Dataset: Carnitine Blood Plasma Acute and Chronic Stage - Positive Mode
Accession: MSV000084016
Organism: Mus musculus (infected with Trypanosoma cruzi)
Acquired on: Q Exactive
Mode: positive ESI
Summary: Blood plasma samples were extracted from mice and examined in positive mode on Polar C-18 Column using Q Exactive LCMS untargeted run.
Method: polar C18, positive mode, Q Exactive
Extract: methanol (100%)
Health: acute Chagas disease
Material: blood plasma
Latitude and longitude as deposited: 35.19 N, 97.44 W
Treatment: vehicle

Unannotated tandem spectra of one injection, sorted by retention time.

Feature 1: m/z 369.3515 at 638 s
55.0549   92; 57.0706   134; 67.0549   193; 69.0705   172; 71.0859   88; 79.0546   83; 81.0704   456; 83.0861   172; 91.0545   111; 93.0702   227; 95.0859   353; 97.1012   82; 105.0702   200; 107.0859   200; 109.1015   332; 119.0857   157; 121.1012   108; 123.1174   112; 133.1015   147; 135.1167   244; 147.1167   433; 149.1323   135; 161.1325   344; 175.1480   124; 189.1636   77; 215.1785   78; 243.2104   66; 369.3503   1000

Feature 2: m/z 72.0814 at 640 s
53.0394   12; 55.0186   34; 55.0550   291; 56.0502   17; 57.0580   117; 72.0814   1000

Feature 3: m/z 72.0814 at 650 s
53.0393   11; 55.0186   34; 55.0550   297; 56.0502   17; 57.0580   110; 70.0657   9; 72.0814   1000

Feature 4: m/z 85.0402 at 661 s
56.0503   93; 57.0455   98; 58.0659   594; 68.0501   1000; 85.0401   885

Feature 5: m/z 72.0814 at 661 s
53.0394   10; 55.0186   40; 55.0550   292; 56.0502   18; 57.0581   109; 70.0658   10; 72.0814   1000

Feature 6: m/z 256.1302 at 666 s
55.0551   104; 57.0706   156; 81.0452   324; 88.0758   163; 88.9567   110; 89.0606   106; 97.1015   100; 108.0565   113; 110.0722   112; 111.0795   131; 132.0555   106; 133.0854   106; 147.0664   125; 149.0827   146; 173.0822   153; 174.0768   332; 175.0846   109; 176.0931   129; 214.1080   301; 215.1041   381; 216.1108   105; 239.1026   155; 239.1497   125; 256.1302   1000

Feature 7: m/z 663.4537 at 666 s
57.0706   436; 91.0548   61; 147.1167   70; 153.0704   35; 233.0365   53; 251.0463   154; 327.0775   1000; 383.1402   699; 439.2028   720; 495.2654   571; 551.3283   702; 607.3911   540; 663.4518   99

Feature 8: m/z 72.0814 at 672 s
53.0393   10; 55.0186   41; 55.0550   283; 56.0502   16; 57.0580   112; 72.0814   1000

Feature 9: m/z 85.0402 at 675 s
56.0503   77; 57.0454   71; 58.0659   793; 68.0501   1000; 85.0401   987

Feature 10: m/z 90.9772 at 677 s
60.0405   204; 65.0394   1000; 71.0270   478; 73.0485   373

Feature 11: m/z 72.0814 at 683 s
53.0393   10; 55.0186   42; 55.0550   282; 56.0502   17; 57.0580   113; 70.0656   11; 72.0813   1000

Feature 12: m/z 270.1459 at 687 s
53.9718   73; 81.0459   72; 107.0610   66; 109.0762   80; 110.0711   119; 112.0877   64; 121.0763   74; 122.0720   134; 133.9823   62; 134.0715   157; 136.0871   78; 147.0664   92; 148.0868   83; 163.0979   77; 187.0977   92; 202.1094   132; 212.0931   76; 229.1195   133; 264.0404   72; 270.1465   1000
